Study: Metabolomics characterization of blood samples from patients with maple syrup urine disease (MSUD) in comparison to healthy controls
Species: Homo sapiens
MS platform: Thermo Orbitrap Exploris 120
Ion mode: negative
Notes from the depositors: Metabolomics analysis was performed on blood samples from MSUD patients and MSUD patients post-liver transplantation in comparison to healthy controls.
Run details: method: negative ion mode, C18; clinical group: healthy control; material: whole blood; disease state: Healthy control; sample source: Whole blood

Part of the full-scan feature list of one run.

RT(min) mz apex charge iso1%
2.36 361.258 8.5e4 - -
2.36 648.352 8.1e4 - -
2.36 556.305 7.8e4 - -
2.36 259.243 6.9e4 - -
2.36 585.305 5.9e4 - -
2.36 458.349 4.9e5 1 27
2.36 464.278 4.7e5 - -
2.36 786.493 2.2e5 - -
2.36 435.252 2.1e5 - -
2.36 367.244 9.6e4 - -
2.36 457.296 9.5e4 - -
2.36 168.989 7.7e4 - -
2.36 606.342 5.9e4 - -
2.36 499.380 5.7e4 - -
2.36 422.336 5.4e4 - -
2.37 736.493 7.8e5 - -
2.37 380.257 2.6e5 1 31
2.37 789.548 2.0e5 - -
2.37 871.617 8.4e4 - -
2.37 335.220 8.3e4 - -
2.37 633.489 7.8e4 - -
2.37 793.558 7.4e4 - -
2.37 690.604 7.0e4 - -
2.37 585.492 6.4e4 - -
2.37 359.242 1.5e5 - -
2.37 776.550 1.2e5 - -
2.37 383.317 1.1e5 - -
2.37 393.294 9.1e4 - -
2.37 519.348 5.9e4 - -
2.37 351.290 2.8e5 - -
2.37 530.370 1.9e5 - -
2.37 470.349 1.6e5 - -
2.37 510.284 1.5e5 - -
2.37 313.079 9.7e4 - -
2.37 856.599 9.0e4 - -
2.37 818.592 7.2e4 - -
2.37 729.563 6.7e4 - -
2.37 491.297 5.9e4 - -
2.38 484.364 7.3e5 1 34
2.38 127.001 5.3e5 - -
